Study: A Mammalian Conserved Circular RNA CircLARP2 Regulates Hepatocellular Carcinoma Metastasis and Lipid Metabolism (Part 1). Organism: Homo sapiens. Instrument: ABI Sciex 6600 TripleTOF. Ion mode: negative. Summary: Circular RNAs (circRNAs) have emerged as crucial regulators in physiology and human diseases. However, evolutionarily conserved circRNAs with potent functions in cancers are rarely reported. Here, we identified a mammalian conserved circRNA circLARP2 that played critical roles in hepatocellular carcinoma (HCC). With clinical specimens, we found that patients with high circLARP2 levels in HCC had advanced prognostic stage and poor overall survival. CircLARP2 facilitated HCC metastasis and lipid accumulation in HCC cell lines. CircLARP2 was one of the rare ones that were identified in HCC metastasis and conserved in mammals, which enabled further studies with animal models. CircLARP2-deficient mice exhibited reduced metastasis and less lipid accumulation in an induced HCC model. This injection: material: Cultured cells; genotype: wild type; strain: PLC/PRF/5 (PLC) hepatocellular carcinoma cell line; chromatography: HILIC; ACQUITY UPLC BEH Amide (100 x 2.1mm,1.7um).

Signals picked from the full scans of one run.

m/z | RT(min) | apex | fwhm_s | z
497.184 | 6.18 | 1.5e3 | 4 | -
269.085 | 6.19 | 2.1e3 | 5 | -
330.126 | 6.19 | 9.8e2 | 7 | -
201.087 | 6.20 | 7.8e3 | 5 | -
410.097 | 6.20 | 7.4e3 | 6 | -
305.076 | 6.20 | 6.8e3 | 4 | 1
351.062 | 6.20 | 2.8e3 | 8 | -
315.128 | 6.20 | 1.4e3 | 6 | -
335.082 | 6.20 | 1.2e3 | 5 | -
216.099 | 6.20 | 1.1e3 | 4 | -
262.050 | 6.20 | 1.0e3 | 6 | -
152.995 | 6.22 | 8.4e3 | 6 | -
421.139 | 6.22 | 7.8e3 | 6 | 1
131.046 | 6.22 | 5.3e3 | 6 | -
258.069 | 6.22 | 5.2e3 | 6 | -
388.149 | 6.22 | 5.0e3 | 5 | -
272.086 | 6.22 | 4.9e3 | 6 | 1
369.105 | 6.22 | 2.2e3 | 5 | -
402.164 | 6.22 | 1.7e3 | 3 | 1
386.237 | 6.22 | 1.6e3 | 7 | -
227.066 | 6.22 | 9.9e2 | 2 | -
573.216 | 6.23 | 8.1e3 | 3 | 1
504.141 | 6.23 | 6.9e3 | 4 | 1
526.119 | 6.23 | 4.2e3 | 6 | -
125.070 | 6.23 | 3.6e3 | 8 | -
830.318 | 6.23 | 3.1e3 | 3 | -
398.114 | 6.23 | 3.1e3 | 7 | -
213.017 | 6.23 | 2.3e3 | 5 | -
185.021 | 6.23 | 2.3e3 | 5 | -
405.165 | 6.23 | 2.2e3 | 5 | -
275.084 | 6.23 | 2.1e3 | 6 | -
313.152 | 6.23 | 1.8e3 | 5 | -
241.093 | 6.23 | 1.7e3 | 7 | -
339.080 | 6.23 | 1.7e3 | 5 | -
62.963 | 6.23 | 1.6e3 | 5 | -
232.096 | 6.23 | 1.6e3 | 5 | -
513.194 | 6.23 | 1.4e3 | 5 | -
761.244 | 6.23 | 1.3e3 | 3 | -
437.165 | 6.23 | 1.2e3 | 5 | -
571.128 | 6.24 | 8.3e3 | 4 | -
499.180 | 6.24 | 5.8e3 | 4 | 1
145.013 | 6.24 | 4.1e3 | 5 | -
318.095 | 6.24 | 3.9e3 | 6 | -
226.045 | 6.24 | 3.9e3 | 3 | -
442.121 | 6.24 | 3.5e3 | 5 | -
145.097 | 6.24 | 3.3e3 | 9 | -
398.119 | 6.24 | 2.7e3 | 7 | -
444.209 | 6.24 | 2.6e3 | 3 | -
168.041 | 6.24 | 2.6e3 | 5 | -
330.095 | 6.24 | 2.2e3 | 5 | -
707.188 | 6.24 | 1.8e3 | 5 | -
232.091 | 6.24 | 1.7e3 | 9 | -
241.324 | 6.24 | 1.6e3 | 4 | -
384.148 | 6.24 | 1.5e3 | 7 | -
528.124 | 6.24 | 1.5e3 | 4 | -
352.075 | 6.24 | 1.2e3 | 7 | -
783.216 | 6.24 | 9.9e2 | 5 | -
99.045 | 6.25 | 4.5e3 | 3 | -
101.024 | 6.25 | 4.5e3 | 5 | -
319.088 | 6.25 | 2.6e3 | 6 | -
328.148 | 6.25 | 2.0e3 | 5 | -
261.051 | 6.25 | 1.3e3 | 8 | -
355.230 | 6.25 | 1.2e3 | 4 | -
335.087 | 6.25 | 1.2e3 | 8 | -
411.101 | 6.25 | 1.1e3 | 5 | -
396.110 | 6.25 | 9.7e2 | 5 | -
344.113 | 6.26 | 3.2e3 | 7 | 1
170.045 | 6.26 | 2.5e3 | 9 | -
292.071 | 6.26 | 1.7e3 | 3 | -
527.125 | 6.26 | 1.2e3 | 5 | -
295.100 | 6.26 | 1.2e3 | 7 | -
156.989 | 6.26 | 1.1e3 | 6 | -
289.104 | 6.27 | 8.0e3 | 7 | -
125.073 | 6.27 | 3.2e3 | 9 | -
112.040 | 6.27 | 2.2e3 | 10 | -
430.228 | 6.27 | 1.7e3 | 5 | -
311.086 | 6.27 | 1.6e3 | 4 | -
115.003 | 6.27 | 1.0e3 | 3 | -
384.186 | 6.28 | 4.1e3 | 5 | -
217.001 | 6.28 | 2.7e3 | 27 | -
507.145 | 6.28 | 2.6e3 | 7 | -
566.291 | 6.28 | 1.4e3 | 5 | -
419.131 | 6.28 | 1.1e3 | 4 | -
364.162 | 6.28 | 1.1e3 | 6 | -
139.050 | 6.30 | 7.3e3 | 9 | -
151.051 | 6.30 | 5.5e3 | 10 | -
229.027 | 6.30 | 4.9e3 | 10 | -
201.051 | 6.30 | 4.6e3 | 10 | -
203.048 | 6.30 | 3.8e3 | 10 | -
355.196 | 6.30 | 3.0e3 | 6 | -
157.061 | 6.30 | 2.4e3 | 11 | -
561.028 | 6.30 | 1.7e3 | 5 | -
307.086 | 6.30 | 1.2e3 | 4 | -
259.130 | 6.31 | 3.2e3 | 5 | -
407.134 | 6.31 | 1.3e3 | 3 | -
529.153 | 6.31 | 1.1e3 | 5 | -
630.132 | 6.32 | 2.3e3 | 4 | -
218.077 | 6.32 | 2.2e3 | 5 | -
598.213 | 6.33 | 7.6e3 | 5 | 1
269.021 | 6.33 | 6.9e3 | 8 | -
479.116 | 6.33 | 6.4e3 | 6 | 1
506.140 | 6.33 | 3.3e3 | 4 | -
807.409 | 6.33 | 3.2e3 | 4 | 1
194.048 | 6.33 | 3.0e3 | 4 | -
302.958 | 6.33 | 1.7e3 | 6 | -
329.217 | 6.33 | 1.3e3 | 6 | -
548.180 | 6.33 | 1.3e3 | 3 | -
608.187 | 6.33 | 1.2e3 | 4 | -
306.092 | 6.33 | 1.2e3 | 3 | -
220.082 | 6.33 | 1.1e3 | 10 | -
349.094 | 6.33 | 1.1e3 | 6 | -
370.181 | 6.33 | 1.1e3 | 6 | -
217.030 | 6.34 | 6.3e3 | 5 | -
756.298 | 6.34 | 6.2e3 | 4 | 1
244.167 | 6.34 | 6.1e3 | 5 | -
418.181 | 6.34 | 5.5e3 | 6 | 1
225.099 | 6.34 | 4.8e3 | 4 | -
369.173 | 6.34 | 4.8e3 | 3 | -
202.082 | 6.34 | 4.6e3 | 4 | -
282.064 | 6.34 | 3.9e3 | 7 | -
145.061 | 6.34 | 3.6e3 | 4 | -
291.097 | 6.34 | 3.6e3 | 5 | -
283.028 | 6.34 | 3.3e3 | 6 | -
97.029 | 6.34 | 3.0e3 | 4 | -
272.122 | 6.34 | 2.5e3 | 8 | -
531.287 | 6.34 | 2.4e3 | 6 | 1
443.137 | 6.34 | 2.3e3 | 5 | -
298.114 | 6.34 | 2.2e3 | 5 | -
386.243 | 6.34 | 2.2e3 | 3 | -
607.295 | 6.34 | 2.0e3 | 9 | -
283.070 | 6.34 | 1.9e3 | 6 | -
357.110 | 6.34 | 1.8e3 | 7 | -
385.106 | 6.34 | 1.8e3 | 6 | -
765.353 | 6.34 | 1.7e3 | 3 | -
329.144 | 6.34 | 1.5e3 | 5 | -
238.075 | 6.34 | 1.5e3 | 4 | -
346.126 | 6.34 | 1.4e3 | 7 | -
302.134 | 6.34 | 1.3e3 | 9 | -
372.228 | 6.34 | 1.2e3 | 6 | -
623.095 | 6.34 | 1.1e3 | 5 | -
365.155 | 6.34 | 1.1e3 | 6 | -
560.162 | 6.34 | 1.1e3 | 3 | -
339.085 | 6.36 | 7.8e3 | 4 | -
344.105 | 6.36 | 5.6e3 | 10 | -
496.175 | 6.36 | 5.6e3 | 5 | 1
310.109 | 6.36 | 5.3e3 | 5 | -
276.137 | 6.36 | 5.0e3 | 6 | -
351.140 | 6.36 | 4.9e3 | 6 | -
341.093 | 6.36 | 4.4e3 | 6 | 1
365.053 | 6.36 | 3.7e3 | 6 | 1
368.056 | 6.36 | 3.5e3 | 5 | -
611.135 | 6.36 | 3.3e3 | 3 | -
261.059 | 6.36 | 3.1e3 | 7 | -
99.007 | 6.36 | 2.9e3 | 6 | -
355.231 | 6.36 | 2.9e3 | 6 | -
334.123 | 6.36 | 2.8e3 | 4 | -
519.228 | 6.36 | 2.4e3 | 5 | -
148.062 | 6.36 | 2.3e3 | 5 | -
209.093 | 6.36 | 2.2e3 | 4 | -
228.098 | 6.36 | 2.1e3 | 5 | -
85.030 | 6.36 | 1.8e3 | 4 | -
544.151 | 6.36 | 1.8e3 | 3 | -
547.167 | 6.36 | 1.7e3 | 4 | -
358.123 | 6.36 | 1.6e3 | 6 | -
315.165 | 6.36 | 1.5e3 | 5 | -
109.041 | 6.36 | 1.4e3 | 5 | -
400.180 | 6.36 | 1.3e3 | 7 | -
113.024 | 6.36 | 1.3e3 | 5 | -
315.202 | 6.36 | 1.1e3 | 5 | -
546.167 | 6.36 | 9.9e2 | 7 | -
371.101 | 6.36 | 9.7e2 | 6 | -
374.083 | 6.37 | 8.5e3 | 5 | 1
159.029 | 6.37 | 8.2e3 | 7 | -
125.025 | 6.37 | 8.2e3 | 5 | -
136.051 | 6.37 | 7.4e3 | 5 | -
178.503 | 6.37 | 5.5e3 | 6 | -
365.047 | 6.37 | 4.3e3 | 7 | 1
162.077 | 6.37 | 4.0e3 | 5 | -
176.042 | 6.37 | 3.7e3 | 6 | -
153.585 | 6.37 | 3.3e3 | 3 | -
129.018 | 6.37 | 3.1e3 | 5 | -
348.138 | 6.37 | 3.1e3 | 5 | -
381.101 | 6.37 | 2.1e3 | 12 | -
192.033 | 6.37 | 1.9e3 | 5 | -
179.501 | 6.37 | 1.7e3 | 2 | -
370.099 | 6.37 | 1.5e3 | 6 | -
238.335 | 6.37 | 1.4e3 | 5 | -
502.223 | 6.37 | 1.3e3 | 6 | -
594.269 | 6.37 | 1.3e3 | 4 | -
110.072 | 6.38 | 8.8e3 | 5 | -
700.333 | 6.38 | 3.6e3 | 4 | -
81.046 | 6.38 | 3.1e3 | 5 | -
196.053 | 6.38 | 2.5e3 | 3 | -
345.210 | 6.38 | 2.1e3 | 7 | -
372.101 | 6.38 | 1.0e3 | 3 | -
390.035 | 6.38 | 9.9e2 | 8 | -
659.201 | 6.38 | 9.9e2 | 5 | -
71.013 | 6.39 | 3.5e3 | 5 | -
115.003 | 6.39 | 3.0e3 | 5 | -
628.138 | 6.39 | 2.2e3 | 7 | -
182.066 | 6.39 | 1.5e3 | 5 | -
219.176 | 6.39 | 1.1e3 | 3 | -
213.381 | 6.40 | 7.2e3 | 5 | -
484.136 | 6.40 | 6.0e3 | 5 | 1
604.146 | 6.40 | 2.7e3 | 3 | -
584.253 | 6.40 | 1.2e3 | 4 | -
413.086 | 6.40 | 9.9e2 | 10 | -
597.198 | 6.40 | 9.9e2 | 4 | -
62.964 | 6.41 | 2.7e3 | 5 | -
416.091 | 6.41 | 2.1e3 | 4 | -
825.486 | 6.41 | 2.0e3 | 7 | -
293.076 | 6.41 | 1.4e3 | 3 | -
504.136 | 6.41 | 1.3e3 | 4 | -
468.072 | 6.41 | 1.2e3 | 5 | -
394.105 | 6.41 | 1.2e3 | 4 | -
171.139 | 6.41 | 1.2e3 | 14 | -
419.059 | 6.41 | 9.9e2 | 8 | -
903.163 | 6.42 | 3.9e3 | 3 | -
429.098 | 6.42 | 3.1e3 | 5 | -
402.093 | 6.42 | 1.9e3 | 3 | -
826.500 | 6.42 | 1.7e3 | 6 | -
533.088 | 6.42 | 1.1e3 | 5 | -
392.163 | 6.42 | 1.1e3 | 8 | -
519.100 | 6.42 | 1.0e3 | 5 | -
941.133 | 6.43 | 5.7e3 | 3 | -
236.032 | 6.43 | 3.9e3 | 5 | -
704.090 | 6.43 | 2.8e3 | 5 | -
200.055 | 6.43 | 1.8e3 | 3 | -
919.142 | 6.43 | 1.4e3 | 3 | -
410.169 | 6.43 | 1.3e3 | 5 | -
449.678 | 6.43 | 1.1e3 | 3 | -
835.386 | 6.43 | 1.1e3 | 4 | -
468.057 | 6.43 | 1.0e3 | 6 | -
280.100 | 6.44 | 4.6e3 | 6 | -
217.004 | 6.44 | 2.7e3 | 11 | -
588.107 | 6.44 | 2.6e3 | 5 | -
296.050 | 6.44 | 2.2e3 | 5 | -
225.018 | 6.45 | 3.8e3 | 4 | -
645.202 | 6.45 | 3.1e3 | 5 | 1
398.095 | 6.45 | 1.6e3 | 5 | -
299.024 | 6.47 | 4.3e3 | 6 | -
245.075 | 6.47 | 1.9e3 | 3 | -
162.020 | 6.47 | 1.8e3 | 4 | -
275.085 | 6.47 | 1.3e3 | 6 | -
242.075 | 6.47 | 1.2e3 | 5 | -
335.071 | 6.47 | 1.2e3 | 6 | -
367.047 | 6.47 | 1.2e3 | 7 | -
99.008 | 6.48 | 2.9e3 | 5 | -
204.052 | 6.48 | 1.5e3 | 5 | -
138.019 | 6.48 | 1.3e3 | 19 | -
377.084 | 6.49 | 2.0e3 | 4 | -
404.104 | 6.49 | 1.5e3 | 4 | -
360.029 | 6.49 | 1.3e3 | 3 | 1
529.155 | 6.49 | 1.3e3 | 3 | -
496.177 | 6.50 | 7.8e3 | 6 | 1
656.053 | 6.51 | 4.0e3 | 4 | 1
328.040 | 6.51 | 1.1e3 | 4 | -
370.086 | 6.52 | 5.7e3 | 5 | -
359.165 | 6.52 | 5.4e3 | 5 | -
347.088 | 6.52 | 2.2e3 | 7 | -
341.089 | 6.52 | 1.9e3 | 8 | -
379.132 | 6.52 | 1.1e3 | 4 | 1
250.041 | 6.52 | 9.7e2 | 3 | -
239.038 | 6.53 | 7.4e3 | 7 | -
193.035 | 6.53 | 5.3e3 | 5 | -
131.035 | 6.53 | 4.3e3 | 4 | -
236.063 | 6.53 | 1.2e3 | 5 | -
94.980 | 6.53 | 1.1e3 | 15 | -
87.045 | 6.53 | 9.7e2 | 3 | -
343.123 | 6.54 | 2.8e3 | 5 | -
520.226 | 6.54 | 2.4e3 | 5 | 1
295.097 | 6.54 | 1.7e3 | 7 | -
347.083 | 6.55 | 2.3e3 | 7 | 1
295.101 | 6.55 | 1.8e3 | 5 | -
324.035 | 6.55 | 1.3e3 | 3 | -
499.207 | 6.55 | 1.3e3 | 3 | -
308.094 | 6.55 | 1.2e3 | 11 | -
504.229 | 6.55 | 1.1e3 | 4 | -
449.187 | 6.57 | 2.6e3 | 5 | -
399.198 | 6.57 | 1.4e3 | 7 | -
451.191 | 6.57 | 1.0e3 | 4 | -
245.113 | 6.58 | 6.0e3 | 5 | 1
217.001 | 6.58 | 3.0e3 | 16 | 1
253.049 | 6.58 | 2.3e3 | 5 | -
274.137 | 6.58 | 1.1e3 | 5 | -
367.101 | 6.59 | 3.2e3 | 8 | -
573.307 | 6.59 | 1.7e3 | 4 | 1
505.209 | 6.59 | 1.4e3 | 6 | 1
126.056 | 6.59 | 1.1e3 | 3 | -
76.970 | 6.60 | 2.8e3 | 16 | -
366.108 | 6.60 | 1.2e3 | 5 | -
100.076 | 6.60 | 1.2e3 | 3 | -
321.127 | 6.61 | 1.9e3 | 10 | -
611.041 | 6.61 | 1.1e3 | 4 | -
624.347 | 6.61 | 1.1e3 | 10 | 1
418.181 | 6.63 | 8.4e3 | 4 | 1
247.036 | 6.63 | 6.2e3 | 8 | -
263.068 | 6.63 | 5.2e3 | 8 | -
323.096 | 6.63 | 3.8e3 | 4 | -
281.028 | 6.63 | 2.8e3 | 12 | 1
383.111 | 6.63 | 2.4e3 | 16 | 1
357.098 | 6.63 | 1.3e3 | 6 | -
687.160 | 6.63 | 1.2e3 | 4 | 1
458.187 | 6.63 | 1.1e3 | 4 | -
394.145 | 6.65 | 7.2e3 | 4 | 1
395.070 | 6.65 | 6.9e3 | 3 | -
528.076 | 6.65 | 2.6e3 | 4 | -
375.020 | 6.65 | 2.1e3 | 4 | -
436.106 | 6.65 | 1.7e3 | 3 | -
472.241 | 6.65 | 1.6e3 | 8 | -
191.018 | 6.65 | 1.4e3 | 9 | -
581.331 | 6.65 | 1.4e3 | 4 | -
345.176 | 6.65 | 1.2e3 | 4 | -
203.049 | 6.65 | 1.1e3 | 7 | -
735.068 | 6.65 | 1.1e3 | 3 | -
263.035 | 6.65 | 9.8e2 | 6 | -
168.027 | 6.66 | 8.8e3 | 9 | 1
428.212 | 6.66 | 5.9e3 | 6 | -
148.049 | 6.66 | 5.5e3 | 4 | -
183.040 | 6.66 | 5.3e3 | 6 | -
375.192 | 6.66 | 4.4e3 | 5 | -
211.082 | 6.66 | 3.7e3 | 7 | 1
353.033 | 6.66 | 2.7e3 | 5 | 1
709.395 | 6.66 | 2.6e3 | 7 | 1
408.159 | 6.66 | 2.4e3 | 5 | -
404.165 | 6.66 | 2.2e3 | 4 | -
103.042 | 6.66 | 1.6e3 | 3 | -
302.064 | 6.66 | 1.4e3 | 7 | -
167.048 | 6.66 | 1.1e3 | 4 | -
711.359 | 6.66 | 9.9e2 | 7 | 1
173.500 | 6.67 | 6.5e3 | 5 | -
112.041 | 6.67 | 6.1e3 | 5 | -
331.051 | 6.67 | 4.6e3 | 7 | -
387.038 | 6.67 | 4.1e3 | 5 | -
365.055 | 6.67 | 3.8e3 | 5 | 1
378.145 | 6.67 | 1.9e3 | 5 | -
380.060 | 6.67 | 1.3e3 | 10 | -
127.641 | 6.67 | 1.1e3 | 7 | -
70.030 | 6.68 | 3.7e3 | 4 | -
243.029 | 6.68 | 3.2e3 | 4 | -
145.594 | 6.68 | 3.2e3 | 5 | -
385.030 | 6.68 | 3.2e3 | 7 | -
71.013 | 6.68 | 3.0e3 | 5 | -
415.033 | 6.68 | 2.9e3 | 4 | -
372.077 | 6.68 | 2.0e3 | 5 | -
259.002 | 6.68 | 2.0e3 | 7 | -
346.122 | 6.68 | 1.6e3 | 5 | -
171.135 | 6.68 | 1.5e3 | 5 | -
177.039 | 6.68 | 1.2e3 | 6 | -
403.009 | 6.68 | 1.1e3 | 5 | -
711.346 | 6.68 | 1.1e3 | 5 | -
213.050 | 6.69 | 4.4e3 | 6 | -
435.168 | 6.69 | 4.2e3 | 5 | -
393.052 | 6.69 | 2.7e3 | 3 | -
381.030 | 6.69 | 1.2e3 | 4 | -
116.034 | 6.70 | 7.2e3 | 4 | -
428.087 | 6.70 | 3.7e3 | 3 | -
400.096 | 6.70 | 2.5e3 | 3 | -
115.050 | 6.70 | 2.0e3 | 5 | -
351.076 | 6.70 | 1.2e3 | 5 | -
436.166 | 6.70 | 1.0e3 | 5 | -
157.123 | 6.71 | 2.5e3 | 93 | -
406.159 | 6.71 | 2.0e3 | 5 | -
422.075 | 6.71 | 1.2e3 | 2 | -
318.080 | 6.71 | 1.0e3 | 7 | -
509.207 | 6.71 | 9.7e2 | 7 | -
456.218 | 6.72 | 2.8e3 | 5 | -
303.051 | 6.72 | 1.7e3 | 7 | -
353.026 | 6.72 | 1.3e3 | 4 | -
843.482 | 6.72 | 1.1e3 | 9 | 1
241.010 | 6.74 | 4.1e3 | 3 | -
311.098 | 6.74 | 3.6e3 | 4 | -
103.039 | 6.74 | 1.7e3 | 6 | -
430.109 | 6.74 | 1.7e3 | 4 | -
510.128 | 6.74 | 1.5e3 | 5 | -
250.008 | 6.74 | 1.3e3 | 5 | -
925.433 | 6.74 | 1.1e3 | 4 | -
528.069 | 6.74 | 1.0e3 | 3 | 1
251.001 | 6.75 | 6.9e3 | 7 | 1
784.148 | 6.75 | 6.6e3 | 4 | 1
257.078 | 6.75 | 4.3e3 | 3 | -
145.061 | 6.75 | 2.8e3 | 3 | -
85.029 | 6.75 | 2.3e3 | 5 | -
806.127 | 6.75 | 1.5e3 | 4 | -
101.024 | 6.75 | 1.3e3 | 11 | -
288.120 | 6.75 | 1.2e3 | 8 | -
452.090 | 6.75 | 1.0e3 | 4 | -
371.124 | 6.76 | 1.5e3 | 6 | -
381.055 | 6.76 | 1.4e3 | 4 | -
518.226 | 6.76 | 1.1e3 | 6 | -
331.045 | 6.77 | 3.8e3 | 5 | -
301.065 | 6.77 | 2.1e3 | 5 | -
358.127 | 6.77 | 1.1e3 | 5 | -
458.226 | 6.78 | 2.3e3 | 9 | 1
135.030 | 6.78 | 1.1e3 | 18 | -
171.139 | 6.78 | 1.0e3 | 31 | -
138.019 | 6.78 | 9.8e2 | 33 | -
472.240 | 6.79 | 9.0e3 | 4 | -
767.371 | 6.79 | 3.4e3 | 6 | 1
503.125 | 6.79 | 2.4e3 | 6 | -
